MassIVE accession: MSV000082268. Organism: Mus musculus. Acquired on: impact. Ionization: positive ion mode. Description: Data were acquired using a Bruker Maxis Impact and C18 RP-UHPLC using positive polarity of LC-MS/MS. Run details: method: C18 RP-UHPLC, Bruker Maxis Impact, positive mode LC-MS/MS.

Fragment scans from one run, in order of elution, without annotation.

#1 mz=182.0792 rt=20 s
[91.053,"100" / 136.074,"69" / 119.047,"67" / 123.042,"49" / 95.048,"41" / 107.047,"24" / 118.063,"8" / 92.056,"7" / 147.042,"7" / 120.051,"6" / 137.076,"6" / 109.063,"5" / 105.043,"4" / 103.052,"4"]

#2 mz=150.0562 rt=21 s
[135.027,"100" / 110.034,"49" / 128.043,"9" / 107.035,"6" / 136.032,"4" / 134.043,"4"]

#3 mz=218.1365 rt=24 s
[85.027,"100" / 144.098,"17" / 218.136,"10" / 159.062,"6" / 84.082,"5" / 110.070,"4" / 129.075,"3" / 145.103,"3" / 130.062,"3" / 72.080,"2" / 203.023,"2" / 86.031,"2" / 93.046,"2"]

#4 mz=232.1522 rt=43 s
[85.028,"100" / 110.070,"15" / 144.099,"13" / 232.154,"11" / 86.030,"8" / 173.075,"8" / 129.075,"7" / 84.079,"6" / 156.075,"3" / 88.021,"2"]

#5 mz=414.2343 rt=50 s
[173.090,"100" / 143.079,"18" / 187.141,"16" / 174.095,"10" / 215.136,"6" / 115.086,"6" / 70.067,"5" / 183.112,"5" / 72.079,"4" / 101.070,"4" / 197.129,"3" / 124.039,"3" / 170.041,"3" / 272.154,"3"]

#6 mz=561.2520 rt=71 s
[201.122,"100" / 229.116,"42" / 201.085,"40" / 244.091,"32" / 187.069,"20" / 286.138,"20" / 343.162,"19" / 102.053,"16" / 115.050,"14" / 136.074,"11" / 202.126,"11" / 256.127,"10" / 219.095,"9" / 333.138,"9"]

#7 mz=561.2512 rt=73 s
[201.121,"100" / 201.085,"34" / 229.115,"31" / 244.092,"26" / 187.069,"21" / 343.160,"17" / 115.049,"17" / 286.137,"14" / 102.054,"13" / 159.074,"12" / 136.074,"12" / 219.095,"10" / 333.140,"10" / 202.127,"9"]

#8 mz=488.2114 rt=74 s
[136.073,"100" / 156.075,"39" / 267.109,"29" / 110.071,"23" / 137.075,"14" / 470.202,"10" / 201.121,"9" / 229.116,"9" / 187.102,"9" / 86.096,"8" / 233.092,"8" / 147.040,"8" / 221.099,"8" / 187.066,"7"]

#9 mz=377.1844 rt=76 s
[175.088,"100" / 143.115,"58" / 203.083,"55" / 130.065,"46" / 104.051,"45" / 158.062,"18" / 171.111,"17" / 72.081,"11" / 127.085,"11" / 167.077,"9" / 246.145,"7" / 131.071,"6" / 101.067,"5" / 176.087,"5"]

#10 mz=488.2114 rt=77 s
[136.073,"100" / 156.074,"36" / 267.108,"28" / 110.069,"18" / 137.077,"13" / 233.089,"12" / 119.045,"11" / 201.119,"11" / 221.099,"9" / 230.074,"9" / 470.192,"9" / 86.096,"8" / 91.053,"8" / 249.095,"7"]

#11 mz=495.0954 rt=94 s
[361.058,"100" / 245.031,"83" / 227.022,"44" / 343.047,"31" / 209.008,"26" / 362.064,"16" / 190.998,"13" / 263.042,"13" / 246.033,"11" / 228.024,"6" / 210.013,"5" / 198.993,"5" / 120.068,"4"]

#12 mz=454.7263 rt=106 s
[120.079,"100" / 235.108,"39" / 217.080,"27" / 189.086,"22" / 171.076,"21" / 237.119,"19" / 129.101,"12" / 129.064,"11" / 226.120,"11" / 261.156,"10" / 147.110,"10" / 102.054,"9" / 187.072,"9" / 209.088,"9"]

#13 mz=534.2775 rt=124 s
[318.128,"100" / 187.105,"78" / 185.091,"78" / 300.117,"72" / 175.107,"36" / 203.103,"25" / 130.086,"22" / 417.199,"22" / 215.100,"21" / 274.101,"14" / 256.092,"13" / 217.076,"13" / 157.095,"12" / 389.208,"10"]

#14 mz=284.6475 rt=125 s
[110.070,"100" / 209.104,"19" / 181.107,"17" / 192.074,"14" / 235.116,"14" / 136.085,"11" / 156.077,"9" / 104.052,"9" / 178.133,"7" / 169.131,"7" / 191.087,"6" / 116.067,"6" / 166.064,"6" / 130.998,"6"]

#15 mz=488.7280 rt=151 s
[120.079,"100" / 255.144,"31" / 343.207,"21" / 177.101,"13" / 458.236,"12" / 175.117,"9" / 288.082,"9" / 121.082,"8" / 272.170,"8" / 129.064,"7" / 276.133,"6" / 191.116,"6" / 205.094,"5" / 173.053,"5"]

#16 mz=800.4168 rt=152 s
[800.417,"100" / 566.294,"55" / 396.223,"39" / 297.155,"39" / 584.303,"36" / 226.116,"26" / 217.116,"20" / 368.229,"17" / 325.186,"17" / 483.256,"16" / 567.296,"15" / 548.283,"14" / 101.070,"14" / 585.306,"12"]

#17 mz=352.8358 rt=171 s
[110.070,"100" / 120.079,"36" / 136.073,"32" / 195.086,"32" / 86.097,"17" / 167.088,"16" / 178.057,"11" / 166.058,"11" / 104.051,"11" / 129.101,"10" / 273.135,"10" / 121.081,"9" / 72.082,"9" / 326.127,"8"]

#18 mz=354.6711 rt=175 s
[120.079,"100" / 110.070,"53" / 86.096,"13" / 252.108,"12" / 167.092,"11" / 244.163,"10" / 156.075,"8" / 103.053,"8" / 311.144,"8" / 121.083,"7" / 147.112,"7" / 195.085,"6" / 175.070,"6" / 339.138,"6"]

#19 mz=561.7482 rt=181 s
[136.074,"100" / 201.121,"61" / 229.116,"58" / 120.078,"52" / 110.070,"49" / 86.095,"36" / 199.179,"27" / 143.117,"25" / 200.137,"25" / 303.146,"24" / 171.147,"23" / 215.139,"21" / 286.137,"20" / 187.068,"20"]

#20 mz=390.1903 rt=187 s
[120.079,"100" / 156.075,"66" / 110.070,"36" / 136.074,"18" / 191.117,"11" / 86.095,"10" / 319.140,"9" / 121.082,"8" / 159.089,"6" / 215.137,"5" / 157.079,"5" / 233.163,"4" / 301.127,"4" / 243.136,"3"]

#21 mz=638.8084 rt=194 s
[223.106,"100" / 251.102,"63" / 380.144,"48" / 129.101,"39" / 200.140,"22" / 263.139,"20" / 120.079,"20" / 217.133,"19" / 638.806,"16" / 169.131,"16" / 215.137,"16" / 228.132,"12" / 197.128,"10" / 245.129,"10"]

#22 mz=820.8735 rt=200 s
[473.163,"100" / 244.092,"74" / 812.395,"68" / 659.243,"63" / 772.329,"52" / 631.250,"38" / 594.265,"33" / 358.133,"28" / 651.286,"27" / 159.091,"26" / 813.397,"25" / 456.139,"25" / 660.250,"25" / 474.168,"25"]

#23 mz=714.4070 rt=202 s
[215.138,"100" / 500.272,"49" / 387.186,"36" / 714.407,"29" / 330.166,"27" / 254.149,"25" / 272.158,"21" / 357.248,"14" / 216.140,"13" / 501.276,"12" / 187.143,"12" / 86.095,"12" / 286.140,"10" / 213.086,"9"]

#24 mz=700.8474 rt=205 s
[669.323,"100" / 120.079,"56" / 390.210,"44" / 177.102,"40" / 201.085,"40" / 319.141,"39" / 438.198,"35" / 229.155,"31" / 553.234,"31" / 670.325,"30" / 341.145,"29" / 205.094,"29" / 173.091,"27" / 418.210,"26"]

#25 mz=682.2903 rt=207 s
[159.091,"100" / 202.081,"41" / 388.162,"27" / 228.134,"16" / 229.118,"13" / 160.094,"13" / 130.063,"10" / 157.061,"10" / 185.056,"9" / 246.144,"8" / 529.220,"8" / 371.136,"7" / 345.171,"7" / 174.086,"7"]

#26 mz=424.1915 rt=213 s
[180.101,"100" / 124.074,"18" / 303.169,"13" / 181.104,"9" / 86.096,"4" / 304.178,"2" / 179.095,"2" / 210.055,"2" / 138.092,"2" / 110.070,"1" / 212.070,"1" / 182.106,"1" / 136.076,"1" / 159.090,"1"]

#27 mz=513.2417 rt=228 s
[237.122,"100" / 136.074,"64" / 235.118,"54" / 120.080,"42" / 110.071,"42" / 382.186,"24" / 285.134,"22" / 267.120,"21" / 257.138,"20" / 207.122,"18" / 192.101,"17" / 400.158,"13" / 166.058,"12" / 174.091,"12"]

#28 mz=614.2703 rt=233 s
[462.268,"100" / 536.237,"32" / 337.251,"31" / 463.270,"27" / 484.249,"26" / 502.260,"24" / 148.002,"20" / 520.271,"18" / 480.281,"17" / 395.255,"14" / 464.271,"13" / 500.219,"11" / 338.256,"9" / 498.290,"8"]

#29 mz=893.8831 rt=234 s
[462.267,"100" / 480.278,"36" / 463.272,"25" / 498.289,"24" / 337.252,"14" / 481.282,"12" / 464.270,"9" / 499.295,"6" / 500.291,"4" / 338.255,"4" / 516.302,"3" / 319.243,"3" / 126.021,"2" / 482.275,"2"]

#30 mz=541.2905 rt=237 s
[538.296,"100" / 538.801,"51" / 148.003,"49" / 539.294,"26" / 520.273,"15" / 86.096,"14" / 503.260,"12" / 120.077,"9" / 484.250,"8" / 502.268,"8" / 417.079,"7" / 466.134,"7" / 229.153,"6" / 418.087,"6"]

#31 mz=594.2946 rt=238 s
[462.268,"100" / 337.252,"59" / 233.164,"48" / 554.247,"42" / 120.079,"37" / 316.129,"35" / 261.159,"25" / 319.241,"25" / 188.070,"21" / 463.273,"21" / 480.279,"20" / 205.096,"18" / 126.021,"17" / 227.141,"15"]

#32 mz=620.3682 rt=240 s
[540.008,"100" / 558.019,"37" / 477.990,"34" / 475.995,"19" / 455.989,"19" / 393.969,"15" / 413.978,"13" / 415.973,"13" / 541.008,"12" / 331.954,"10" / 289.944,"8" / 351.960,"7" / 227.174,"7" / 199.179,"5"]

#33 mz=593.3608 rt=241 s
[86.096,"100" / 187.143,"87" / 254.149,"68" / 272.160,"57" / 215.138,"51" / 229.117,"48" / 300.155,"41" / 342.203,"40" / 197.127,"39" / 460.278,"39" / 142.121,"37" / 258.144,"37" / 389.240,"36" / 276.155,"33"]

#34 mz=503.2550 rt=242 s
[272.127,"100" / 366.170,"24" / 138.090,"19" / 273.132,"18" / 379.134,"16" / 260.127,"16" / 367.173,"7" / 107.049,"7" / 154.085,"4" / 261.129,"4" / 381.147,"3" / 306.153,"3" / 503.251,"3" / 258.109,"2"]

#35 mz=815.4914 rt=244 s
[815.493,"100" / 385.245,"68" / 613.359,"65" / 272.160,"62" / 357.249,"58" / 726.444,"35" / 254.149,"35" / 500.274,"30" / 498.332,"28" / 399.224,"25" / 614.362,"23" / 342.202,"21" / 470.336,"19" / 595.347,"18"]

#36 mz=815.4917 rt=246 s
[815.491,"100" / 272.160,"91" / 385.244,"88" / 613.357,"74" / 357.250,"71" / 254.149,"67" / 500.272,"32" / 726.445,"31" / 399.223,"31" / 498.332,"29" / 342.201,"28" / 614.359,"25" / 470.332,"24" / 386.248,"23"]

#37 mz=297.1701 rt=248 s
[124.074,"100" / 285.159,"71" / 211.120,"61" / 110.059,"43" / 164.069,"41" / 136.074,"35" / 225.137,"32" / 283.143,"32" / 125.080,"21" / 286.161,"21" / 270.136,"21" / 126.086,"19" / 271.143,"16" / 212.129,"14"]

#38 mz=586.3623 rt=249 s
[343.165,"100" / 229.154,"16" / 466.234,"6" / 211.143,"5" / 467.242,"4" / 183.147,"4" / 586.365,"3" / 120.079,"2" / 344.170,"2" / 358.212,"2" / 376.223,"2" / 230.157,"2" / 245.127,"2" / 217.134,"1"]

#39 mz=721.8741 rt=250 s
[244.128,"100" / 147.075,"25" / 245.132,"20" / 431.207,"8" / 227.101,"8" / 130.048,"7" / 157.131,"6" / 217.134,"5" / 159.089,"4" / 674.294,"4" / 246.135,"4" / 343.197,"4" / 545.251,"4" / 86.096,"4"]

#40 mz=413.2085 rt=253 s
[151.074,"100" / 288.122,"49" / 191.105,"13" / 152.077,"11" / 289.124,"11" / 264.126,"9" / 126.021,"8" / 271.170,"6" / 177.091,"3" / 180.101,"3" / 163.075,"3" / 192.107,"3" / 123.115,"3" / 289.181,"2"]

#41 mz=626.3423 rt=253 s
[623.035,"100" / 624.034,"27" / 541.011,"10" / 622.032,"8" / 496.217,"7" / 217.133,"6" / 245.128,"5" / 466.233,"5" / 433.243,"5" / 467.242,"5" / 559.024,"4" / 478.997,"3" / 540.010,"3" / 476.997,"3"]

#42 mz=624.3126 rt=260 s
[622.032,"100" / 540.008,"12" / 477.991,"5" / 558.018,"4" / 475.995,"3" / 393.970,"2" / 455.989,"2" / 247.110,"2" / 413.978,"2" / 415.972,"2" / 541.010,"1" / 331.953,"1" / 351.960,"1"]

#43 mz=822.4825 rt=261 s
[348.192,"100" / 495.260,"75" / 215.137,"58" / 277.153,"49" / 608.346,"40" / 467.266,"40" / 332.196,"29" / 349.195,"24" / 496.261,"23" / 580.351,"22" / 609.348,"18" / 249.158,"17" / 468.268,"14" / 278.159,"12"]

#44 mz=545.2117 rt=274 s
[429.301,"100" / 411.291,"36" / 430.301,"33" / 355.264,"18" / 527.202,"17" / 429.231,"16" / 411.219,"14" / 393.279,"13" / 412.297,"12" / 409.182,"9" / 545.215,"8" / 427.196,"8" / 447.252,"8" / 393.207,"7"]

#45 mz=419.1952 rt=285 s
[313.151,"100" / 419.195,"74" / 294.109,"45" / 188.065,"17" / 221.065,"16" / 314.153,"14" / 327.101,"8" / 295.114,"7" / 147.063,"6" / 230.123,"6" / 231.123,"6" / 347.131,"5"]

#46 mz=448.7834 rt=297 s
[447.243,"100" / 429.231,"29" / 355.263,"23" / 159.116,"11" / 430.235,"9" / 411.221,"9" / 356.268,"9" / 446.282,"8" / 133.063,"8" / 373.275,"7" / 445.225,"6" / 147.114,"6" / 446.784,"6" / 161.130,"6"]

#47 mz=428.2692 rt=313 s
[355.263,"100" / 356.268,"29" / 373.272,"17" / 411.220,"12" / 147.116,"12" / 213.162,"10" / 245.151,"6" / 247.168,"5" / 319.239,"5" / 374.277,"5" / 199.146,"4" / 159.117,"4" / 221.156,"4" / 225.163,"4"]

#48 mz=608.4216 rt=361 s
[357.279,"100" / 449.259,"56" / 358.283,"31" / 467.268,"26" / 447.243,"25" / 431.248,"22" / 450.259,"14" / 429.232,"10" / 411.264,"8" / 413.235,"7" / 448.247,"7" / 465.253,"7" / 247.169,"6" / 402.263,"6"]

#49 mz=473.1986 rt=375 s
[337.273,"100" / 473.198,"24" / 306.281,"17" / 95.085,"12" / 337.207,"10" / 137.129,"6" / 423.171,"6" / 98.984,"6" / 210.967,"5" / 263.237,"5" / 455.200,"5"]

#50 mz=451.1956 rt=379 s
[313.274,"100" / 405.161,"16" / 314.277,"15" / 423.174,"14" / 257.251,"7" / 406.168,"6" / 282.279,"6" / 369.141,"6" / 239.237,"4" / 387.148,"4" / 275.256,"4" / 311.261,"4" / 444.152,"3" / 421.132,"3"]

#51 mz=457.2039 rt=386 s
[313.274,"100" / 314.277,"33" / 282.278,"16" / 283.282,"4" / 155.009,"4" / 315.279,"3" / 239.235,"2" / 98.983,"2" / 173.021,"2" / 71.085,"2" / 257.246,"1" / 290.284,"1" / 216.058,"1" / 85.100,"1"]

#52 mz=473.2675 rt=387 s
[433.234,"100" / 313.273,"49" / 449.198,"25" / 415.226,"11" / 308.944,"11" / 467.207,"11" / 195.001,"10" / 364.972,"9" / 120.964,"8" / 353.267,"8" / 434.238,"6" / 154.940,"5" / 290.934,"5" / 450.209,"4"]

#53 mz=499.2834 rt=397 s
[459.249,"100" / 475.214,"96" / 339.288,"46" / 460.252,"18" / 476.217,"17" / 457.205,"15" / 195.001,"12" / 340.290,"8" / 228.977,"8" / 441.238,"8" / 493.223,"8" / 308.944,"7" / 467.294,"7" / 477.222,"7"]

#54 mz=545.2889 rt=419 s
[341.305,"100" / 461.264,"66" / 477.230,"50" / 495.240,"37" / 207.996,"14" / 462.266,"13" / 342.308,"13" / 443.254,"12" / 195.001,"12" / 534.257,"11" / 478.237,"10" / 228.979,"9" / 120.964,"7" / 88.038,"7"]

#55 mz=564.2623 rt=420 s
[477.229,"100" / 495.242,"47" / 459.220,"40" / 468.225,"33" / 534.249,"30" / 478.235,"25" / 468.727,"22" / 228.977,"17" / 459.721,"15" / 496.247,"13" / 344.096,"11" / 460.224,"8" / 511.737,"8" / 535.258,"8"]

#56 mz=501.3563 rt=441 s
[501.357,"100" / 339.228,"5" / 307.157,"5"]

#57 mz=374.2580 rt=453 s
[337.205,"100" / 149.011,"50" / 130.999,"48" / 319.196,"28" / 167.020,"19" / 338.209,"18" / 355.216,"17" / 112.027,"16" / 95.085,"10" / 197.118,"9" / 123.113,"8" / 223.048,"7" / 206.121,"7" / 320.198,"7"]

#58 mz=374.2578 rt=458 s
[337.204,"100" / 131.000,"29" / 149.011,"27" / 319.194,"24" / 338.209,"17" / 355.215,"16" / 197.120,"10" / 167.021,"8" / 206.123,"6" / 81.069,"5" / 109.099,"5" / 263.237,"5" / 320.200,"4" / 95.085,"4"]

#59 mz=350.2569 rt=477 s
[331.214,"100" / 313.204,"51" / 295.194,"23" / 131.000,"22" / 149.010,"20" / 332.217,"19" / 167.020,"13" / 223.048,"12" / 314.214,"8" / 81.069,"6" / 231.140,"6" / 112.027,"6" / 333.223,"5" / 84.019,"5"]

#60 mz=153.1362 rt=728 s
[153.137,"100" / 125.106,"12" / 96.079,"6" / 111.090,"5" / 98.083,"4" / 151.120,"2" / 138.115,"1" / 137.103,"1" / 136.098,"1" / 109.077,"1"]
